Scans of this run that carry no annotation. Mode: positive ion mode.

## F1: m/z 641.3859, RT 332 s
[333.2776,100.0]; [246.2137,26.6]; [355.2625,18.9];
[334.2800,18.6]; [287.2257,9.3]; [207.1452,8.6];
[331.2581,7.7]; [315.2642,6.6]; [356.2709,5.9];
[205.1668,5.1]; [337.2529,4.7]; [247.2172,4.4];
[227.1506,3.5]; [335.2829,3.5]

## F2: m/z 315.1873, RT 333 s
[155.1752,100.0]; [299.3328,87.1]; [247.1900,75.8];
[307.3025,67.2]; [229.1805,60.3]; [167.0780,51.7];
[121.1548,49.1]; [197.2395,49.1]; [232.1444,46.6];
[251.2556,45.7]; [178.2120,43.1]; [133.1641,42.3];
[183.1976,42.3]; [283.2898,42.3]

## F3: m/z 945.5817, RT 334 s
[349.3240,100.0]; [331.3048,58.6]; [309.2742,38.6];
[279.2520,35.1]; [635.6660,34.6]; [367.3421,29.3];
[291.2573,29.1]; [659.6795,25.1]; [229.1775,22.7];
[343.3304,22.5]; [211.1575,21.2]; [355.3429,20.8];
[350.3274,20.3]; [297.2705,20.3]

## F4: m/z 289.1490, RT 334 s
[155.1742,100.0]; [251.3127,85.0]; [275.3228,58.0];
[287.2890,52.4]; [252.3170,40.4]; [211.1677,37.4];
[233.1900,36.7]; [109.1476,33.0]; [173.1957,30.0];
[229.1776,30.0]; [139.1712,27.0]; [153.1891,26.6];
[201.1591,25.1]; [271.2964,25.1]

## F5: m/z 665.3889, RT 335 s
[355.3439,100.0]; [356.3472,26.9]; [337.3232,15.5];
[229.1829,13.3]; [227.2028,11.9]; [268.2589,11.9];
[333.3518,9.4]; [297.2755,8.1]; [267.2564,7.8];
[357.3599,6.4]; [187.1543,5.5]; [309.2788,4.6];
[231.1962,4.4]; [173.1304,4.0]

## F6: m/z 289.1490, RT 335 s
[233.1916,100.0]; [155.1765,78.5]; [287.2887,75.3];
[251.3160,64.6]; [173.1942,63.3]; [109.1473,53.8];
[135.1726,46.8]; [133.1494,41.8]; [273.3425,39.9];
[91.0955,35.4]; [105.1187,35.4]; [196.1033,34.2];
[274.2426,34.2]; [147.1478,33.6]

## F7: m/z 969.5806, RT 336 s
[349.2467,100.0]; [331.2329,82.8]; [367.2620,45.5];
[291.1922,28.6]; [350.2505,24.8]; [211.1099,22.3];
[309.2070,22.0]; [229.1278,21.3]; [332.2370,20.4];
[659.5271,15.8]; [269.1666,15.6]; [355.2633,15.2];
[641.5170,14.9]; [251.1526,14.8]

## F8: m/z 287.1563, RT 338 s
[233.1418,100.0]; [123.1459,67.8]; [236.1927,44.8];
[155.1383,42.0]; [251.2500,40.6]; [199.1067,37.8];
[121.0753,37.1]; [109.1223,36.4]; [148.1599,36.4];
[95.1063,35.7]; [207.1951,35.7]; [131.1096,35.0];
[223.1201,35.0]; [149.1647,33.6]

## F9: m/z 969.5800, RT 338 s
[349.2466,100.0]; [331.2320,78.1]; [367.2604,38.6];
[291.1916,26.6]; [350.2503,22.9]; [309.2051,17.6];
[332.2327,16.2]; [503.3796,15.0]; [355.2632,14.6];
[229.1275,14.4]; [269.1650,13.7]; [211.1101,13.2];
[543.4211,13.2]; [337.2481,12.5]

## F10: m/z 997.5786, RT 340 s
[687.5356,100.0]; [379.2664,49.8]; [337.2522,48.5];
[355.2680,36.1]; [688.5369,32.2]; [309.2119,27.0];
[689.5544,25.5]; [229.1313,24.2]; [315.1975,21.4];
[377.2486,21.0]; [349.2482,17.1]; [285.1746,14.6];
[303.1921,14.0]; [373.2550,13.8]

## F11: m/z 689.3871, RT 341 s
[379.1873,100.0]; [251.1017,40.2]; [380.1831,23.0];
[357.1993,22.2]; [171.0346,16.3]; [377.2280,14.9];
[172.0466,14.1]; [361.1755,12.6]; [291.1338,12.3];
[315.1951,11.9]; [285.1029,10.9]; [333.1456,10.9];
[398.1349,9.6]; [687.3995,9.3]

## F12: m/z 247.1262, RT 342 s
[247.1295,100.0]; [245.1539,10.6]; [245.1029,9.9];
[149.1339,9.7]; [229.2036,9.5]; [109.0980,9.4];
[169.0497,9.2]; [201.1487,9.2]; [191.1451,9.0];
[210.1217,9.0]; [211.1427,9.0]; [225.1413,9.0];
[155.0840,8.9]; [200.1197,8.7]

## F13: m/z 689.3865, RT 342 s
[379.1858,100.0]; [251.0982,29.2]; [380.1871,28.3];
[357.2066,22.6]; [377.2370,17.8]; [307.1498,13.5];
[401.2350,12.4]; [331.1864,11.2]; [375.0332,10.2];
[378.2343,10.2]; [166.0124,9.6]; [321.1475,9.6];
[309.1400,8.8]; [378.2779,8.5]

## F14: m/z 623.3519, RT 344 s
[315.1930,100.0]; [247.1270,37.9]; [333.2058,31.5];
[310.2060,26.3]; [334.2059,23.3]; [313.1147,18.3];
[317.2029,16.1]; [316.1959,14.8]; [147.1157,13.3];
[309.2000,12.3]; [623.3550,11.9]; [262.1335,11.5];
[357.2192,11.2]; [248.1324,10.8]

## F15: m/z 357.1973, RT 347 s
[311.1612,100.0]; [312.1669,22.1]; [355.1826,19.4];
[230.1261,16.7]; [229.1191,10.4]; [340.1964,9.9];
[339.1898,9.8]; [189.0896,9.1]; [233.1137,6.1];
[174.0994,5.8]; [229.0820,5.4]; [190.0970,5.1];
[337.1715,5.1]; [231.1380,4.9]

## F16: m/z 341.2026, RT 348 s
[323.1990,100.0]; [339.1934,72.0]; [301.2134,37.6];
[277.1862,28.1]; [187.1335,17.6]; [181.0910,14.3];
[143.0597,14.0]; [95.0812,13.8]; [133.0016,13.8];
[199.1242,13.5]; [119.0856,13.0]; [169.1093,12.8];
[198.1312,12.8]; [201.1233,12.8]

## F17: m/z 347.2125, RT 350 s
[208.0893,100.0]; [251.1719,92.1]; [185.0386,90.5];
[335.1895,84.1]; [143.0809,82.5]; [311.1738,82.5];
[143.0404,80.9]; [167.1167,77.8]; [237.1287,76.2];
[262.0887,73.0]; [331.1492,73.0]; [169.0494,71.4];
[276.1794,71.4]; [345.2193,71.4]

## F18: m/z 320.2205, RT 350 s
[318.2141,100.0]; [300.2015,78.9]; [147.0866,77.9];
[131.0861,74.8]; [232.1799,62.1]; [301.2145,60.0];
[206.1015,59.0]; [156.1488,56.8]; [247.0880,56.8];
[278.0555,53.7]; [184.1277,52.6]; [287.1394,52.6];
[317.2172,52.6]; [95.0908,51.6]

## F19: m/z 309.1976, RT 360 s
[179.0678,100.0]; [309.2021,37.8]; [207.0986,27.0];
[291.1949,11.9]; [307.2209,10.1]; [149.0990,8.3];
[293.2099,7.2]; [235.1765,6.8]; [180.0728,6.5];
[275.1977,6.4]; [123.1154,5.8]; [295.1574,5.8];
[208.0981,4.7]; [121.0971,4.4]

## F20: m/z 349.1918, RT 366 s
[347.2180,100.0]; [333.2466,33.2]; [117.0654,32.7];
[226.0528,29.0]; [308.9065,27.1]; [169.0177,26.6];
[218.1010,24.3]; [259.1039,23.8]; [331.1550,23.8];
[175.0855,23.4]; [128.0693,22.0]; [215.2066,22.0];
[239.0685,22.0]; [251.1090,22.0]

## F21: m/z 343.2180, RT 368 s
[191.0676,100.0]; [263.1239,95.9]; [251.0616,85.1];
[250.1508,83.8]; [341.2013,82.4]; [295.1930,74.3];
[216.1329,73.0]; [249.1453,71.6]; [237.1561,70.3];
[267.1588,68.9]; [189.1301,66.2]; [183.1124,64.9];
[271.1163,64.9]; [169.1037,63.5]

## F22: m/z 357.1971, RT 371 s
[228.1094,100.0]; [151.0373,87.4]; [191.0654,46.2];
[339.1822,45.0]; [152.0443,40.6]; [213.1222,39.9];
[227.1038,39.3]; [139.0338,38.4]; [257.1220,35.1];
[271.1287,34.5]; [173.0496,31.5]; [253.1579,29.7];
[192.0709,25.8]; [131.0070,24.3]

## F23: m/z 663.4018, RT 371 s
[269.1039,100.0]; [257.1041,96.2]; [349.1992,85.1];
[351.1832,64.1]; [357.1988,57.6]; [239.0956,54.0];
[251.0947,49.8]; [369.1948,48.7]; [221.0824,45.2];
[287.1192,37.8]; [241.1016,29.4]; [333.1767,29.0];
[339.1806,24.8]; [352.1863,22.5]

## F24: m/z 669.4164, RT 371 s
[357.2009,100.0]; [335.2180,78.0]; [206.1282,36.3];
[359.2174,26.6]; [336.2208,21.6]; [228.1094,20.6];
[358.2028,16.7]; [333.2006,9.3]; [269.1078,8.5];
[247.1278,8.3]; [151.0349,8.2]; [135.0762,7.3];
[340.1945,7.3]; [191.0652,7.0]

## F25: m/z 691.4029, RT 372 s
[357.2011,100.0]; [358.2008,23.4]; [359.2165,22.3];
[173.0194,18.9]; [228.1100,17.8]; [379.1866,14.1];
[269.1109,11.6]; [361.1659,11.0]; [380.1855,10.2];
[381.1990,9.2]; [339.1852,9.1]; [355.1979,8.9];
[251.1179,8.7]; [229.1158,8.6]

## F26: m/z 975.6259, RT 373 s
[351.1839,100.0]; [269.1079,56.0]; [333.1703,47.0];
[357.2048,46.4]; [251.0954,44.0]; [369.1967,36.3];
[451.2359,35.3]; [285.0952,32.7]; [669.4180,32.7];
[433.2264,32.3]; [287.1147,31.0]; [667.4077,25.6];
[352.1887,25.0]; [239.0903,24.8]

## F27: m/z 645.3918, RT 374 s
[335.2191,100.0]; [247.1304,35.4]; [317.2093,17.7];
[336.2231,17.7]; [207.0987,14.9]; [333.2023,9.7];
[318.2144,9.2]; [206.1272,8.6]; [248.1340,7.2];
[351.1854,6.6]; [219.1348,4.4]; [235.1280,4.0];
[337.2289,3.5]

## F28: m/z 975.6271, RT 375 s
[351.1849,100.0]; [333.1735,70.4]; [369.1923,53.2];
[545.3144,45.8]; [251.0965,39.0]; [269.1056,35.3];
[334.1764,29.5]; [645.4034,27.8]; [669.4345,23.4];
[352.1863,22.5]; [229.0752,20.5]; [287.1171,19.8];
[463.2366,18.7]; [505.2845,17.3]

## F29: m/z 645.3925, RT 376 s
[335.2195,100.0]; [247.1302,32.1]; [317.2084,22.0];
[336.2224,15.1]; [207.0995,15.0]; [318.2157,7.3];
[248.1318,4.3]; [333.2023,3.6]; [264.1330,3.1]

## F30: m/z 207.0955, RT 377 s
[194.1051,100.0]; [176.0937,65.2]; [185.1011,63.5];
[167.0898,52.5]; [143.0533,39.5]; [195.0720,39.1];
[139.0046,35.4]; [141.0549,32.4]; [191.1066,29.8];
[107.0892,27.0]; [181.0501,26.3]; [205.0987,26.3];
[134.0483,25.9]; [128.0649,25.3]

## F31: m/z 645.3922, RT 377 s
[335.2204,100.0]; [207.0995,43.2]; [336.2231,22.4];
[247.1298,13.7]; [317.2078,11.9]; [318.2136,6.9];
[333.2017,6.5]; [208.1031,5.2]; [195.1006,4.4]

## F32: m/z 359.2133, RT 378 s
[230.1280,100.0]; [357.1950,46.3]; [189.0890,42.7];
[359.2179,41.1]; [233.1181,37.7]; [193.0815,37.0];
[229.0802,30.7]; [247.1238,23.7]; [234.1123,19.9];
[229.1223,18.3]; [262.1179,17.6]; [339.1910,17.4];
[319.1801,14.9]; [271.1292,14.2]

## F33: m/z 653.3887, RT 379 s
[341.1702,100.0]; [359.2191,89.3]; [319.1875,60.3];
[361.2352,56.0]; [343.2265,53.4]; [357.2016,45.5];
[229.0786,33.7]; [360.2195,26.9]; [355.1851,22.4];
[189.0907,20.3]; [335.2177,19.3]; [344.2260,15.0];
[193.0825,14.6]; [336.2283,14.6]

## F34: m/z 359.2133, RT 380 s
[230.1275,100.0]; [359.2177,72.1]; [189.0880,33.0];
[193.0855,24.1]; [271.1297,22.5]; [229.0797,18.1];
[135.0749,14.7]; [357.1992,14.2]; [231.1314,11.7];
[262.1174,8.6]; [272.1291,7.6]; [233.1150,6.8];
[217.0831,6.3]; [247.1265,6.2]

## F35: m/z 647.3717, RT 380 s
[335.2193,100.0]; [207.0981,48.9]; [349.2380,30.4];
[349.2045,18.1]; [335.1536,17.9]; [333.2036,16.3];
[354.1661,16.3]; [317.1438,15.5]; [208.1048,13.1];
[317.2126,12.9]; [367.1584,12.6]; [317.1817,10.7];
[248.1245,10.4]; [341.1983,10.4]

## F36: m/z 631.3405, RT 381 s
[319.1887,100.0]; [335.2196,45.0]; [207.0967,28.1];
[333.2008,27.9]; [320.1924,25.1]; [336.2203,19.2];
[335.1521,14.6]; [353.1642,9.8]; [315.1194,9.7];
[217.0726,9.4]; [208.1034,9.3]; [317.2062,8.6];
[317.1347,8.2]; [119.0876,8.0]

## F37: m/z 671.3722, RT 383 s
[359.2186,100.0]; [271.1304,73.8]; [335.2166,65.2];
[360.2257,31.2]; [230.1281,28.8]; [333.2031,27.1];
[669.3712,21.2]; [207.1001,19.7]; [247.1234,19.1];
[335.1546,18.4]; [357.2080,16.2]; [189.0865,15.9];
[270.1192,14.7]; [353.1754,14.7]

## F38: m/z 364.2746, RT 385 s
[362.2381,100.0]; [361.2354,29.3]; [364.2767,16.1];
[276.1854,11.3]; [220.1628,11.2]; [279.1977,10.9];
[127.0259,8.9]; [120.0601,8.4]; [258.1173,8.0];
[176.1427,7.8]; [194.1166,7.8]; [222.2023,7.8];
[159.1129,7.7]; [348.2718,7.7]

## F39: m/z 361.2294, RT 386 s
[271.1296,100.0]; [359.2165,39.6]; [272.1304,15.4];
[230.1274,11.3]; [189.0868,7.8]; [341.2104,6.8];
[190.0901,6.8]; [346.2736,6.5]; [301.2097,5.8];
[249.1405,5.5]; [241.1180,5.1]; [153.0529,4.7];
[189.1219,4.7]; [250.1737,4.7]

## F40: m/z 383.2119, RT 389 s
[297.1460,100.0]; [365.2059,61.6]; [256.1407,50.2];
[383.2169,43.9]; [257.1450,27.7]; [298.1517,25.5];
[285.1375,23.9]; [363.1945,21.4]; [175.0736,20.2];
[366.2288,18.6]; [337.1828,16.6]; [133.0618,16.4];
[381.1984,16.4]; [243.1864,15.9]

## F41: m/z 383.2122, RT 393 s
[257.1160,100.0]; [383.2150,98.1]; [365.2057,48.7];
[367.2077,44.3]; [381.1973,40.8]; [216.1091,39.6];
[175.0734,38.3]; [159.0772,26.6]; [245.1103,22.8];
[363.1928,22.5]; [195.0664,19.6]; [241.0813,19.6];
[176.0743,18.7]; [233.1122,18.4]

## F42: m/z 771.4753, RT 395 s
[771.4855,100.0]; [445.1274,12.0]; [433.2846,11.6];
[307.1872,11.0]; [188.0421,10.8]; [311.0610,10.8];
[434.2610,10.8]; [513.1496,9.5]; [362.2458,9.3];
[295.1058,9.2]; [530.7374,8.6]; [437.0805,8.4];
[721.3906,8.4]; [283.1060,8.2]

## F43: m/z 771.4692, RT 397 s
[200.1162,100.0]; [518.2433,82.1]; [459.2206,79.1];
[612.2047,77.6]; [348.1830,76.1]; [519.2724,74.6];
[313.1883,73.1]; [357.1771,73.1]; [257.0697,70.2];
[387.2316,70.2]; [407.2280,68.7]; [206.1269,67.2];
[317.2061,67.2]; [592.3108,67.2]

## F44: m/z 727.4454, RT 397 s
[727.4546,100.0]; [386.3043,31.0]; [385.2384,20.5];
[361.2322,15.4]; [386.2399,15.0]; [362.2391,10.9];
[392.1871,8.7]; [389.2665,8.6]; [393.2299,8.6];
[140.0706,7.9]; [137.1066,7.8]; [235.0639,7.1];
[261.2222,7.1]; [359.2086,7.1]

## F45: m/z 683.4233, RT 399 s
[683.4333,100.0]; [361.2392,20.0]; [343.1853,17.3];
[385.2323,16.3]; [345.2382,13.9]; [277.1035,13.1];
[371.1605,11.8]; [121.1094,9.9]; [383.2154,9.8];
[414.2509,9.8]; [343.2242,9.6]; [598.3398,9.6];
[363.1821,9.3]; [339.1544,9.0]

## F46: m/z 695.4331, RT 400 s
[359.2180,100.0]; [361.2321,43.3]; [191.0671,36.6];
[381.1989,32.6]; [385.2352,24.3]; [360.2210,21.5];
[363.1842,20.0]; [383.2163,17.3]; [341.2023,14.2];
[337.2282,11.1]; [235.1318,10.0]; [362.2341,9.9];
[257.1100,9.2]; [365.2013,8.9]

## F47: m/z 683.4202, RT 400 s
[361.2397,100.0]; [303.2337,76.5]; [368.2025,71.5];
[385.2298,70.6]; [386.2357,69.6]; [343.1797,68.6];
[491.3699,65.7]; [369.2403,62.7]; [151.0965,55.9];
[439.1804,55.9]; [671.4168,55.9]; [373.2342,54.9];
[308.1718,53.9]; [321.1854,53.9]

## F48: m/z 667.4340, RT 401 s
[257.1043,100.0]; [353.1998,63.4]; [371.2109,62.8];
[239.0932,54.6]; [275.1165,50.3]; [335.1880,43.8];
[439.2376,25.0]; [357.1709,20.4]; [354.2009,19.8];
[240.0977,19.4]; [359.2202,18.1]; [372.2140,15.9];
[245.1044,13.6]; [273.0969,13.1]

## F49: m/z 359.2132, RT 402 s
[191.0683,100.0]; [274.1895,26.1]; [359.2177,20.6];
[235.1285,16.3]; [257.1105,10.5]; [232.1425,9.6];
[341.2073,9.5]; [192.0716,8.9]; [315.1910,5.9];
[245.1109,5.3]; [231.0994,5.3]; [353.1994,4.6];
[306.1771,3.9]; [233.1477,3.7]

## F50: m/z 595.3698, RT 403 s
[279.2330,100.0]; [279.1902,63.2]; [479.3732,59.2];
[297.2394,53.6]; [509.2734,51.2]; [280.2229,49.6];
[581.4326,47.2]; [343.2385,46.4]; [171.1426,44.8];
[183.1369,40.8]; [187.1477,40.8]; [318.2492,39.2];
[392.3681,39.2]; [576.3612,39.2]

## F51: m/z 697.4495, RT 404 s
[385.2328,100.0]; [361.2331,89.6]; [383.2199,69.5];
[177.0514,27.6]; [337.2301,24.9]; [359.2158,21.6];
[386.2346,21.2]; [362.2372,18.5]; [299.1609,16.7];
[384.2223,15.3]; [367.2158,15.0]; [387.2359,12.8];
[235.1312,12.7]; [695.4424,12.7]

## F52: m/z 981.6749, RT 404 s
[667.4429,100.0]; [257.1050,82.0]; [275.1133,68.2];
[668.4518,61.1]; [353.1986,57.5]; [335.1869,54.7];
[535.3291,52.4]; [371.2079,48.8]; [239.0932,44.5];
[359.2130,38.1]; [354.2093,25.3]; [258.1092,22.9];
[439.2307,20.6]; [243.0825,19.2]

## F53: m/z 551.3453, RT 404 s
[551.3521,100.0]; [235.1355,7.7]; [112.0548,7.2];
[239.0843,7.0]; [211.0565,6.5]; [313.1598,6.2];
[403.2289,5.7]; [155.0683,5.6]; [235.1582,5.5];
[381.0334,5.3]; [337.2339,5.2]; [372.2225,5.2];
[465.2430,5.2]; [505.3068,5.1]

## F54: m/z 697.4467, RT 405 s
[361.2327,100.0]; [385.2353,78.7]; [362.2379,47.1];
[383.2170,47.1]; [359.2173,42.7]; [386.2361,26.4];
[360.2162,22.5]; [341.2020,19.5]; [191.0656,19.2];
[337.2407,19.2]; [365.2109,19.0]; [177.0484,18.3];
[363.2508,17.8]; [343.2222,14.7]

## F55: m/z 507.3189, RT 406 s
[303.1851,100.0]; [421.2165,79.7]; [163.1089,68.9];
[117.0824,67.6]; [414.0321,67.6]; [243.1240,63.5];
[132.0899,62.1]; [260.1200,62.1]; [404.3814,60.8];
[422.2166,60.8]; [195.0831,59.5]; [262.1116,59.5];
[157.0053,56.8]; [193.1170,56.8]

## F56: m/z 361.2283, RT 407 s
[275.1610,100.0]; [359.2173,88.0]; [191.0684,44.5];
[232.1433,43.7]; [273.1444,41.5]; [341.2054,34.9];
[151.0368,28.6]; [255.1721,24.3]; [231.0950,20.1];
[139.0357,18.8]; [315.1907,17.8]; [343.2246,16.3];
[230.1255,14.0]; [342.2111,13.4]

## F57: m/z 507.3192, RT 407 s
[505.3441,100.0]; [343.1288,91.4]; [368.9366,91.4];
[171.0600,72.9]; [375.1730,68.6]; [488.3177,68.6];
[245.1489,67.1]; [211.0672,65.7]; [326.1307,65.7];
[421.2175,65.7]; [440.1575,65.7]; [201.1625,62.9];
[232.1076,62.9]; [299.1030,62.9]

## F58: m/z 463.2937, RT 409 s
[199.0928,100.0]; [337.1490,92.2]; [461.3664,79.3];
[98.9963,75.3]; [195.1009,74.1]; [229.0640,72.7];
[253.0870,70.1]; [184.9708,68.9]; [362.2954,62.4];
[447.2822,61.0]; [275.1028,59.8]; [120.0909,58.4];
[369.7243,58.4]; [201.0918,57.2]

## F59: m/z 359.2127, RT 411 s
[151.0369,100.0]; [233.1146,29.6]; [152.0408,15.2];
[304.2635,11.2]; [231.0971,10.6]; [229.0807,9.2];
[341.2070,7.8]; [191.0695,7.6]; [221.1170,7.5];
[357.2009,7.2]; [193.0828,6.8]; [217.0786,6.3];
[343.2240,6.0]; [188.0774,5.3]

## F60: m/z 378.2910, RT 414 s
[235.1905,100.0]; [360.2856,70.5]; [264.1905,62.4];
[267.1794,55.7]; [250.1774,52.4]; [234.1426,48.1];
[151.0966,45.2]; [236.2101,44.8]; [376.2494,43.8];
[290.2057,42.4]; [279.1552,41.4]; [234.1827,40.5];
[183.0851,36.2]; [136.0734,34.3]

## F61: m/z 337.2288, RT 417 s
[207.0980,100.0]; [337.2325,76.7]; [235.1304,39.3];
[224.1996,32.1]; [240.1962,18.9]; [208.1004,18.2];
[149.0923,16.4]; [242.2103,16.1]; [226.2167,14.5];
[319.2220,13.8]; [177.1272,12.8]; [183.1400,7.5];
[236.1297,7.3]; [335.2133,7.1]

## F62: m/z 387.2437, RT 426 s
[385.2385,100.0]; [385.2916,68.2]; [257.1109,62.4];
[217.0840,38.5]; [245.1165,33.8]; [258.1218,30.3];
[344.2536,26.4]; [216.1073,23.9]; [262.2332,22.6];
[268.3080,18.5]; [258.0919,17.2]; [276.2141,17.2];
[212.9201,16.9]; [223.0815,16.9]

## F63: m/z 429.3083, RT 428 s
[299.2219,100.0]; [300.2266,71.2]; [226.9529,66.0];
[389.0909,66.0]; [287.1185,65.0]; [365.9902,57.7];
[189.1243,55.7]; [111.0668,53.6]; [277.1860,51.6];
[322.8815,51.6]; [199.0925,50.5]; [267.1062,50.5];
[114.0972,48.5]; [427.3114,48.5]

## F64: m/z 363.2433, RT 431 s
[234.1579,100.0]; [361.2325,67.2]; [135.0779,45.5];
[235.1306,29.8]; [235.1586,25.8]; [251.1688,22.9];
[275.1584,20.9]; [175.1095,17.7]; [223.1348,15.5];
[266.1479,14.5]; [276.1616,13.9]; [346.2437,13.7];
[360.9206,12.5]; [345.2421,12.3]

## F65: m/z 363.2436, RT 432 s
[235.1311,100.0]; [275.1616,50.0]; [234.1586,36.2];
[361.2303,29.7]; [236.1330,19.2]; [235.1594,15.1];
[175.1091,14.3]; [271.1322,12.7]; [329.2489,10.8];
[135.0762,10.7]; [277.1662,10.4]; [169.0974,10.1];
[346.2484,10.1]; [109.1018,9.5]

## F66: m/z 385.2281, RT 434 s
[385.2332,100.0]; [257.1128,69.3]; [255.1720,56.0];
[383.2195,47.7]; [367.2217,32.2]; [383.2674,31.0];
[217.0813,30.7]; [299.1596,27.5]; [273.1458,20.9];
[297.1445,19.9]; [165.0502,18.9]; [256.1799,17.0];
[258.1578,15.2]; [366.2123,14.5]

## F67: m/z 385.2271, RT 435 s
[385.2301,100.0]; [255.1701,70.2]; [367.2177,47.1];
[383.2720,37.9]; [218.1230,35.2]; [382.2727,25.8];
[309.1981,25.5]; [175.1105,22.8]; [247.1310,22.8];
[296.2016,20.1]; [327.2404,20.1]; [177.0526,19.2];
[297.1423,19.2]; [136.0488,18.4]

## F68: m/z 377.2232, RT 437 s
[248.1620,100.0]; [249.1668,28.7]; [360.2813,20.8];
[276.1935,19.9]; [375.2491,17.2]; [177.0490,14.5];
[339.1908,13.7]; [299.1953,9.9]; [190.1302,9.8];
[255.1731,9.8]; [370.1908,8.4]; [113.0642,8.2];
[319.1266,8.2]; [248.0896,8.0]

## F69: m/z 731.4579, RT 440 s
[377.2290,100.0]; [378.2325,25.7]; [379.2398,19.0];
[378.2951,11.3]; [463.9958,7.1]; [534.5014,6.8];
[82.9643,6.3]; [279.1492,6.2]; [448.9712,6.2];
[229.1248,6.0]; [727.3931,5.8]; [153.0459,5.7];
[515.1373,5.5]; [307.1744,5.4]

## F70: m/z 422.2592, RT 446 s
[267.1510,100.0]; [95.0847,88.9]; [290.1890,88.9];
[224.1082,85.7]; [198.1388,82.5]; [406.1240,74.6];
[373.8685,73.0]; [238.1179,71.4]; [300.1555,71.4];
[321.2385,71.4]; [296.1459,69.9]; [419.2790,69.9];
[390.3090,68.2]; [387.2675,66.7]

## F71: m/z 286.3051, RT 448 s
[286.3082,100.0]; [284.3301,16.3]; [175.0851,5.7];
[171.1752,4.7]; [284.2927,4.6]; [220.9315,4.1]

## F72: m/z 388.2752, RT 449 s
[233.1743,100.0]; [265.1745,64.1]; [262.1791,58.8];
[386.2401,58.0]; [386.2838,56.5]; [218.1460,50.4];
[302.1470,48.1]; [274.1796,45.0]; [183.0918,43.5];
[234.1856,43.5]; [385.2304,42.7]; [386.2142,42.0];
[353.7433,41.2]; [370.2590,41.2]

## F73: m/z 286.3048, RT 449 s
[284.3017,100.0]; [284.3284,75.0]; [249.1574,73.8];
[226.1187,54.8]; [241.1084,48.8]; [211.0052,47.6];
[137.1303,46.4]; [221.8709,42.8]; [133.1048,41.7];
[173.1369,41.7]

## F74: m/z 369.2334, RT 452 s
[369.2380,100.0]; [299.1904,6.7]; [299.1471,6.2];
[240.1166,6.0]; [161.0310,5.8]; [139.1064,5.5];
[210.1959,5.4]; [165.1333,5.3]; [91.0527,5.0];
[183.1128,5.0]; [314.1047,5.0]; [217.1608,4.9];
[261.1834,4.8]; [293.1667,4.8]

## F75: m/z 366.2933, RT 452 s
[297.1797,100.0]; [196.1630,45.3]; [184.1566,44.4];
[131.0913,43.6]; [100.0385,42.7]; [295.1535,42.7];
[243.1735,41.9]; [260.2145,41.0]; [329.2393,41.0];
[210.1831,40.2]; [303.2196,40.2]; [173.0892,39.3];
[191.1079,39.3]; [350.2732,39.3]

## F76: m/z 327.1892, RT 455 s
[283.2049,100.0]; [159.1189,79.3]; [249.1853,72.1];
[173.1322,71.2]; [281.1872,67.6]; [199.1153,64.0];
[294.2864,60.4]; [286.3090,58.6]; [145.0993,57.7];
[265.1902,54.1]; [123.0822,53.2]; [255.1897,52.2];
[275.1755,52.2]; [145.0685,51.4]

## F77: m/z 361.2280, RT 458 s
[274.1900,100.0]; [235.1301,80.7]; [361.2322,46.4];
[275.1920,25.9]; [233.1473,23.9]; [223.1270,22.1];
[306.1769,19.5]; [359.2166,18.8]; [236.1355,16.7];
[275.1614,11.5]; [234.1577,9.2]; [193.1257,9.1];
[173.1368,8.1]; [359.3807,7.5]

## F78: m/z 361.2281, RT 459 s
[235.1299,100.0]; [361.2323,47.9]; [315.1921,47.5];
[274.1904,47.2]; [236.1348,17.6]; [234.1583,15.8];
[275.1622,13.9]; [223.1290,12.4]; [359.2186,10.4];
[316.1963,10.0]; [233.1528,8.6]; [195.0943,7.8];
[306.1750,7.2]; [275.1878,6.7]

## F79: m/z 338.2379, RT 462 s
[149.0910,100.0]; [194.1297,87.2]; [223.1238,78.2];
[249.1386,78.2]; [235.1281,70.3]; [260.1239,56.5];
[270.9168,56.5]; [106.8581,52.5]; [236.1289,48.5];
[224.1358,47.5]; [193.1203,46.5]; [275.1924,46.5];
[319.2252,46.5]; [142.0259,45.6]

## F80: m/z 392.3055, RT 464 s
[250.1765,100.0]; [221.1735,78.5]; [374.2965,40.5];
[316.2629,33.9]; [222.1801,31.0]; [177.1223,28.5];
[164.1037,27.3]; [215.1515,25.6]; [165.1155,24.4];
[264.1904,23.1]; [220.1681,22.7]; [389.2595,21.5];
[179.1385,20.7]; [343.9118,19.8]

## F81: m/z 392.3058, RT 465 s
[221.1750,100.0]; [374.3054,61.0]; [250.1761,57.5];
[236.1672,26.1]; [222.1782,24.4]; [390.3041,23.6];
[262.1783,22.2]; [303.1657,19.3]; [178.1190,17.8];
[316.2646,17.5]; [375.3051,16.9]; [390.2686,16.4];
[321.1686,14.7]; [315.1965,13.8]

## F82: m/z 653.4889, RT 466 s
[338.2455,100.0]; [339.2475,27.6]; [337.2376,12.0];
[340.2514,6.2]; [235.1303,5.2]; [347.1957,3.5]

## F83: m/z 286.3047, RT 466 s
[267.2118,100.0]; [242.2068,54.0]; [180.0985,42.7];
[167.1606,34.0]; [188.1845,33.3]; [284.3308,32.0];
[244.8842,31.3]; [115.0542,30.7]; [195.0834,30.7];
[215.0314,29.3]; [119.0551,28.0]; [284.2968,27.3];
[221.0741,26.7]; [284.2665,26.7]

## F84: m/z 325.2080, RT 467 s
[323.2558,100.0]; [302.1986,25.5]; [265.1393,19.6];
[135.1160,15.6]; [151.1506,15.6]; [280.2059,14.4];
[165.0212,13.9]; [179.0502,13.7]; [277.1569,13.1];
[293.1984,12.8]; [211.0631,12.6]; [321.1683,12.4];
[284.1885,12.3]; [305.1731,12.1]

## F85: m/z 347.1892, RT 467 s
[304.2563,100.0]; [345.2359,82.4]; [321.1797,54.1];
[322.1793,51.4]; [131.0870,39.9]; [345.1685,39.2];
[284.1859,37.8]; [323.1864,37.2]; [235.1315,33.8];
[258.1723,33.1]; [304.1568,33.1]; [155.0862,32.4];
[254.1046,32.4]; [207.1344,31.8]

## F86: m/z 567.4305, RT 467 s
[567.4383,100.0]; [321.1734,39.4]; [303.1617,30.0];
[341.1782,28.9]; [549.4299,26.2]; [339.1802,23.4];
[531.4120,20.6]; [532.4276,15.4]; [147.1155,14.1];
[129.0713,12.7]; [340.1866,12.5]; [213.1239,11.9];
[342.1781,11.6]; [137.1308,10.9]

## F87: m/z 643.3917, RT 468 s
[341.1772,100.0]; [342.1821,28.7]; [361.2393,12.0];
[359.1953,11.9]; [344.1878,9.8]; [347.1932,9.8];
[602.9873,9.4]; [343.1828,9.1]; [381.1717,9.0];
[252.0907,8.2]; [136.0880,7.6]; [469.7048,7.4];
[406.3314,7.2]; [326.1415,7.1]

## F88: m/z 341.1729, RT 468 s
[341.1758,100.0]; [339.2477,38.7]; [304.2601,15.2];
[317.1780,15.0]; [165.0236,14.6]; [229.2025,14.6];
[320.2516,13.0]; [173.0135,11.9]; [252.1506,11.1];
[165.0926,10.5]; [135.0081,10.3]; [169.0157,10.1];
[191.0373,10.1]; [131.0869,9.9]

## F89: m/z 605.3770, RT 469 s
[323.1953,100.0]; [324.1997,54.0]; [341.1783,49.5];
[323.2544,23.0]; [603.3753,23.0]; [325.2111,18.8];
[342.1809,16.8]; [303.2270,14.7]; [292.2239,10.9];
[298.1879,10.9]; [325.1519,10.9]; [370.1262,10.9];
[161.1348,10.1]; [250.1413,10.1]

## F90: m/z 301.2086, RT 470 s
[301.2129,100.0]; [285.2251,4.5]; [133.0996,4.1];
[205.1242,3.8]; [175.1545,3.3]; [204.1543,3.2];
[129.0078,3.1]; [219.1369,3.0]; [131.0895,3.0];
[119.0614,2.9]; [189.1054,2.9]; [187.1562,2.9];
[233.1530,2.9]; [179.1272,2.8]

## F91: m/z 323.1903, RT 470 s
[321.1731,100.0]; [321.2419,75.4]; [280.2335,71.0];
[178.1589,69.6]; [300.8988,69.6]; [310.2148,68.1];
[257.2039,66.7]; [275.2021,66.7]; [136.0786,65.2];
[105.0713,62.3]; [181.0504,62.3]; [320.2551,60.8];
[177.1005,59.4]; [221.1092,56.5]

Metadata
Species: Cyanobacteria
MS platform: maXis
Study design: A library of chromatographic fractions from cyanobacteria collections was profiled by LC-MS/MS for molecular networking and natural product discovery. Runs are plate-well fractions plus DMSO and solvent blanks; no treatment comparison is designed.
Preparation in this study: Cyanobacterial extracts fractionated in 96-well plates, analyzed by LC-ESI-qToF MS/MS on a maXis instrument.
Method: LC-ESI-qToF MS/MS, maXis
Project: Cyanobacteria
